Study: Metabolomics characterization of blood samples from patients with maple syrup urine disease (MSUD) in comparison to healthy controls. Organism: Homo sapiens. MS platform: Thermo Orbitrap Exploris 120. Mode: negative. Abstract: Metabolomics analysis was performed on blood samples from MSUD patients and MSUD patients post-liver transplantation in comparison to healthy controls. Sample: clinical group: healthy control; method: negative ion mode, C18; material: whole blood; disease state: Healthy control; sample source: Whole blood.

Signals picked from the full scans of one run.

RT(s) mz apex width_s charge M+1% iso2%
220 298.8296 4.9e4 3 - - -
220 174.0242 7.3e5 6 - - -
220 378.2415 3.2e5 4 1 19 -
220 231.0504 2.6e5 6 - - -
220 358.8411 1.8e5 2 - - -
220 117.0194 1.8e5 5 - - -
220 380.8230 1.7e5 2 - - -
220 380.2572 1.3e5 5 1 28 -
220 152.0192 5.6e4 6 - - -
220 424.7870 5.5e4 2 - - -
220 247.0586 4.9e4 7 - - -
221 216.9094 3.0e5 2 - - -
221 150.0235 1.0e5 8 - - -
221 402.8049 9.3e4 2 - - -
221 500.7725 6.4e4 2 - - -
221 246.0623 6.4e4 6 - - -
221 478.7905 6.0e4 2 - - -
221 376.2259 5.4e4 4 - - -
221 482.2547 3.6e5 4 2 67 -
221 173.0279 2.5e5 6 - - -
221 200.9451 2.1e5 4 - - -
221 194.9275 1.3e5 2 - - -
221 181.9377 1.0e5 4 - - -
221 153.0155 7.3e4 5 - - -
221 336.8589 7.1e4 2 - - -
221 514.6733 6.9e4 4 2 44 -
221 178.9632 6.3e4 3 - - -
221 470.2547 6.2e4 4 2 44 -
221 132.0302 5.7e4 4 - - -
221 481.7484 4.7e4 4 - - -
221 133.0094 4.5e4 8 - - -
221 175.0206 7.7e5 5 - - -
221 219.0104 3.6e5 5 - - -
221 217.0177 1.4e5 5 - - -
221 196.8854 7.9e4 2 - - -
221 243.0874 4.7e4 1 - - -
221 581.2876 4.6e4 3 - - -
221 282.9483 1.6e5 4 - - -
221 187.0436 9.9e4 5 - - -
221 233.0261 8.6e4 6 - - -
222 218.0141 3.6e5 5 - - -
222 88.9880 3.2e5 1 - - -
222 189.0363 2.7e5 5 - - -
222 188.0399 2.6e5 6 1 23 -
222 206.0504 7.8e4 5 - - -
222 207.0468 7.2e4 5 - - -
222 262.0211 1.2e5 5 - - -
222 263.0174 7.7e4 5 - - -
222 318.8582 7.6e4 3 - - -
222 298.9222 7.2e4 4 - - -
222 158.9254 5.6e4 3 - - -
222 290.0160 5.3e4 5 - - -
222 103.0037 9.6e4 6 - - -
222 232.0297 9.1e4 5 - - -
222 133.0142 5.7e4 5 - - -
222 522.2378 5.1e4 4 2 55 -
222 231.0333 4.5e4 4 - - -
222 78.9189 7.1e5 4 - - -
222 177.0020 6.3e4 5 - - -
223 216.0177 1.0e5 6 - - -
223 245.0126 5.7e4 5 - - -
223 202.9984 7.3e5 5 - - -
223 202.0020 5.0e5 5 - - -
223 171.9106 4.4e4 4 - - -
223 88.9880 4.3e5 3 - - -
223 217.0140 1.4e5 6 - - -
223 247.0053 1.3e5 5 - - -
223 203.9976 7.0e4 6 1 23 -
223 246.0089 1.5e5 5 - - -
223 201.0057 1.3e5 5 - - -
224 99.0064 7.5e4 23 - - -
224 204.9940 1.0e5 6 - - -
224 215.9218 6.0e4 9 - - -
225 263.0126 6.5e4 13 - - -
225 130.0172 1.6e5 12 - - -
225 162.0435 1.5e5 7 - - -
225 232.0126 7.8e4 6 - - -
225 246.9812 6.8e4 14 - - -
225 113.0220 5.3e4 10 - - -
225 129.0209 4.6e4 5 - - -
225 233.0089 1.0e5 6 - - -
225 223.0200 9.5e4 35 - - -
225 217.0005 6.5e4 8 - - -
226 218.9933 3.9e5 7 - - -
226 131.0136 2.2e5 12 - - -
226 305.0232 1.1e5 12 - - -
226 202.9813 4.8e4 7 - - -
226 80.9168 6.8e5 1 - - -
226 217.9969 2.8e5 8 - - -
226 200.8589 2.4e5 32 - - -
226 143.9915 1.3e5 15 - - -
226 201.8591 5.5e4 13 - - -
226 230.8695 8.3e4 30 - - -
226 262.9552 5.5e4 10 - - -
226 328.9844 4.8e4 12 - - -
227 163.0398 2.1e5 7 - - -
227 387.0263 7.8e4 12 - - -
227 116.9286 5.1e5 5 - - -
227 120.0316 4.1e5 12 - - -
227 345.0156 7.5e4 12 - - -
227 149.0242 1.5e5 7 - - -
228 80.9168 6.9e5 4 - - -
228 148.0278 1.1e5 8 - - -
228 96.9696 6.5e4 12 - - -
228 78.9189 6.4e5 3 - - -
229 116.9286 5.9e5 2 - - -
229 264.9521 4.6e4 21 - - -
230 158.9392 3.3e5 2 - - -
231 78.9189 6.4e5 4 - - -
231 116.9285 7.3e5 1 - - -
232 206.9004 7.9e4 16 - - -
233 78.9189 6.4e5 1 - - -
233 204.8997 4.9e4 18 - - -
233 203.9008 4.5e4 20 - - -
233 130.9442 3.6e5 3 - - -
234 127.0013 2.8e5 1 - - -
234 164.8955 8.6e4 6 - - -
235 78.9189 6.5e5 2 - - -
235 80.9168 6.3e5 3 - - -
236 156.8949 1.5e5 8 - - -
236 78.9189 6.5e5 4 - - -
236 160.0378 2.1e5 4 - - -
236 100.9336 3.3e5 2 - - -
236 135.0425 1.5e5 3 - - -
237 127.0013 2.7e5 3 - - -
238 162.8935 2.6e5 9 - - -
238 100.9336 3.5e5 4 - - -
238 130.9442 3.1e5 1 - - -
238 127.0013 2.7e5 2 - - -
239 159.9392 3.3e5 22 - - -
239 80.9168 6.6e5 2 - - -
239 164.8955 1.2e5 7 - - -
240 158.8932 1.1e5 14 - - -
241 156.8949 1.7e5 1 - - -
241 262.8188 5.8e4 21 - - -
241 120.0316 4.2e5 4 - - -
241 204.9040 6.5e4 27 - - -
242 78.9189 6.5e5 4 - - -
242 130.9442 3.4e5 5 - - -
242 159.8939 2.0e5 25 - - -
242 238.8701 4.6e4 21 - - -
243 162.8935 3.1e5 5 - - -
243 100.9336 3.2e5 2 - - -
243 130.9442 3.1e5 5 - - -
243 160.8928 2.1e5 28 - - -
243 115.9207 8.4e4 8 - - -
243 78.9189 6.2e5 1 - - -
243 164.8955 1.3e5 11 - - -
244 162.8935 2.9e5 15 - - -
244 156.8949 1.8e5 6 - - -
244 240.8708 5.6e4 21 - - -
245 160.0378 2.1e5 8 - - -
245 135.0425 1.5e5 3 - - -
245 80.9168 6.8e5 6 - - -
245 78.9189 6.3e5 2 - - -
246 161.8941 1.3e5 28 - - -
246 100.9336 3.0e5 1 - - -
247 156.8949 1.6e5 2 - - -
248 80.9168 6.8e5 3 - - -
248 78.9189 6.5e5 4 - - -
248 234.9759 3.6e5 10 - - -
248 130.9442 3.0e5 2 - - -
248 100.9336 2.8e5 2 - - -
249 225.1245 3.4e5 4 - - -
249 234.9758 3.8e5 1 - - -
249 93.0207 2.2e5 14 - - -
249 156.8949 1.5e5 2 - - -
249 117.9287 1.4e5 21 - - -
250 78.9189 6.3e5 1 - - -
250 100.9336 2.9e5 2 - - -
251 135.0425 1.6e5 5 - - -
251 126.9647 8.0e5 14 - - -
251 234.9758 4.4e5 2 - - -
251 93.0207 2.1e5 1 - - -
251 118.9269 4.6e4 5 - - -
251 89.0244 3.5e5 15 - - -
251 117.9287 1.5e5 1 - - -
252 80.9168 7.0e5 4 - - -
252 112.0153 7.9e4 14 - - -
252 78.9189 6.7e5 3 - - -
252 117.9287 1.4e5 1 - - -
252 127.0013 2.3e5 5 - - -
253 93.0207 2.1e5 1 - - -
253 160.0378 2.2e5 3 - - -
253 187.0099 6.8e4 31 - - -
253 203.0822 3.8e5 12 - - -
253 156.8949 1.4e5 2 - - -
253 256.8464 5.1e4 34 - - -
254 141.0170 7.6e5 5 - - -
254 80.9168 6.7e5 1 - - -
254 78.9189 6.5e5 1 - - -
254 234.9758 6.0e5 3 - - -
254 130.9442 2.6e5 1 - - -
254 146.9660 4.8e4 12 - - -
255 80.9168 6.9e5 4 - - -
255 93.0207 2.1e5 2 - - -
256 160.0378 2.1e5 2 - - -
257 134.8947 3.4e5 8 - - -
257 160.0378 2.1e5 2 - - -
257 117.9289 1.6e5 2 - - -
257 234.9758 7.3e5 3 - - -
257 117.9287 1.7e5 5 - - -
258 78.9189 6.6e5 4 - - -
258 114.9341 8.2e4 28 - - -
258 118.9269 4.7e4 2 - - -
258 217.0031 3.5e5 6 - - -
259 134.8947 3.1e5 1 - - -
259 135.0425 1.8e5 3 - - -
259 117.9287 1.6e5 2 - - -
260 80.9168 7.0e5 3 - - -
260 78.9189 6.9e5 3 - - -
260 127.0013 2.3e5 3 - - -
260 160.0378 2.1e5 3 - - -
261 135.0425 1.5e5 4 - - -
261 126.9647 7.8e5 7 - - -
261 120.0316 4.5e5 21 - - -
261 100.9336 2.3e5 2 - - -
261 93.0207 2.3e5 3 - - -
261 117.9287 1.8e5 2 - - -
262 130.9442 2.1e5 4 - - -
262 160.0378 2.2e5 4 - - -
263 80.9168 6.9e5 2 - - -
263 78.9189 6.7e5 1 - - -
263 100.9336 2.3e5 3 - - -
263 166.9937 1.2e5 3 - - -
263 117.9287 2.0e5 2 - - -
264 78.9189 7.0e5 4 - - -
264 80.9168 6.8e5 3 - - -
264 216.8538 4.3e5 2 - - -
265 93.0207 2.1e5 2 - - -
265 217.0031 6.0e5 7 - - -
265 80.9168 7.0e5 6 - - -
265 235.9794 5.6e4 3 - - -
266 130.9443 2.0e5 1 - - -
266 160.0378 2.3e5 3 - - -
266 100.9337 2.0e5 2 - - -
266 117.9287 2.1e5 3 - - -
267 141.0170 6.9e5 1 - - -
267 100.9336 2.1e5 3 - - -
267 130.9442 1.8e5 6 - - -
267 166.9937 1.4e5 8 - - -
267 135.0425 1.5e5 4 1 7 -
268 117.9287 2.1e5 2 - - -
268 66.0098 1.7e5 2 - - -
269 141.0170 6.4e5 3 - - -
269 217.0031 7.2e5 4 - - -
269 93.0207 2.2e5 4 - - -
269 117.9287 2.1e5 2 - - -
269 112.0153 8.1e4 11 - - -
269 78.9189 6.5e5 1 - - -
269 203.0822 4.3e5 25 - - -
270 158.9392 2.4e5 6 1 4 -
270 66.0098 1.7e5 2 - - -
271 80.9168 7.0e5 4 - - -
272 78.9189 6.8e5 2 - - -
272 160.0378 2.2e5 2 - - -
272 100.9337 1.9e5 3 - - -
272 135.0425 1.5e5 1 - - -
272 158.9392 2.4e5 2 - - -
272 121.0156 1.2e5 42 - - -
272 117.9287 2.4e5 2 - - -
272 93.0207 2.3e5 4 - - -
272 127.0013 2.1e5 9 - - -
273 100.9336 1.9e5 2 - - -
274 78.9189 6.7e5 2 - - -
274 141.0170 6.6e5 10 - - -
274 66.0098 2.0e5 5 - - -
274 135.0425 1.6e5 2 - - -
274 216.8538 5.7e5 9 - - -
274 160.0378 2.3e5 3 - - -
274 93.0207 2.2e5 1 - - -
274 112.0153 7.2e4 2 - - -
274 124.0404 4.6e4 7 - - -
275 100.9336 1.9e5 4 - - -
275 93.0207 2.3e5 2 - - -
275 162.8935 1.0e5 6 - - -
276 158.9392 2.7e5 4 - - -
276 217.0031 8.2e5 8 - - -
276 78.9189 6.8e5 2 - - -
276 127.0013 2.0e5 4 - - -
278 112.0153 9.0e4 16 - - -
278 80.9168 7.3e5 5 - - -
278 158.9392 2.9e5 1 - - -
279 216.8538 5.9e5 2 - - -
279 93.0207 2.3e5 3 - - -
279 126.9647 8.1e5 10 - - -
279 78.9189 6.6e5 3 - - -
279 160.0378 2.5e5 8 - - -
279 221.9580 4.5e5 13 - - -
279 158.9392 3.0e5 2 - - -
280 80.9168 7.1e5 4 - - -
280 100.9336 2.0e5 2 - - -
281 78.9189 6.7e5 3 - - -
281 135.0425 1.7e5 3 - - -
281 141.0170 6.4e5 2 - - -
281 159.9392 3.4e5 26 - - -
281 216.8538 6.4e5 3 - - -
282 126.9647 7.8e5 4 - - -
283 89.0244 3.2e5 8 - - -
283 93.0208 2.3e5 2 - - -
283 66.0098 1.9e5 4 - - -
283 216.8538 6.1e5 1 - - -
283 141.0169 6.3e5 1 - - -
283 93.0207 2.3e5 2 - - -
283 166.9937 1.4e5 14 - - -
284 127.0013 2.0e5 7 - - -
284 160.0378 2.4e5 3 - - -
285 177.9682 6.2e5 18 - - -
285 78.9189 6.9e5 2 - - -
285 216.8538 6.6e5 2 1 1 -
285 114.9341 1.3e5 28 - - -
286 162.8935 8.8e4 17 - - -
286 127.0013 2.0e5 4 - - -
287 141.0170 6.4e5 6 - - -
288 177.9682 6.6e5 2 - - -
288 159.9392 3.3e5 1 - - -
288 117.9287 3.1e5 5 - - -
288 126.9646 7.6e5 1 - - -
288 89.0244 3.0e5 1 - - -
288 93.0206 1.9e5 1 - - -
288 160.0378 2.5e5 4 - - -
289 159.9392 3.2e5 2 - - -
289 126.9647 8.0e5 3 - - -
289 120.0316 4.6e5 29 - - -
290 100.9336 2.0e5 8 - - -
290 78.9189 6.9e5 1 - - -
290 93.0207 2.3e5 6 - - -
290 127.0013 2.1e5 2 - - -
290 161.0456 1.2e5 5 - - -
291 177.9682 6.7e5 4 - - -
292 126.9646 8.0e5 1 - - -
292 120.0316 4.7e5 3 - - -
292 100.9336 1.9e5 2 - - -
292 176.9501 9.4e4 25 - - -
293 118.0159 8.5e4 32 - - -
293 117.9287 3.1e5 8 - - -
293 176.9703 1.1e5 25 - - -
293 78.9189 6.8e5 7 - - -
293 66.0098 1.9e5 7 - - -
293 126.9647 7.8e5 3 - - -
293 177.9682 7.1e5 3 - - -
293 100.9336 2.0e5 1 - - -
293 114.9341 1.4e5 4 - - -
293 80.0016 8.1e4 4 - - -
293 112.0153 7.6e4 2 - - -
293 160.9390 5.9e4 28 - - -
294 159.9392 3.3e5 4 - - -
294 141.0170 6.3e5 4 - - -
294 121.0300 4.8e4 1 - - -
295 160.0378 2.3e5 6 - - -
296 141.0170 5.9e5 4 - - -
296 100.9336 2.1e5 2 - - -
296 66.0098 1.9e5 3 - - -
296 161.0456 1.3e5 2 - - -
296 112.0153 7.8e4 3 - - -
296 93.0207 2.4e5 5 - - -
296 177.9682 7.4e5 3 - - -
296 89.0244 3.2e5 11 - - -
296 160.0377 2.3e5 3 - - -
297 126.9647 7.8e5 3 - - -
298 78.9189 7.1e5 1 - - -
298 66.0098 2.0e5 2 - - -
298 161.0456 1.3e5 3 - - -
299 177.9682 7.1e5 1 - - -
299 127.0013 1.9e5 1 - - -
300 93.0207 2.3e5 4 - - -
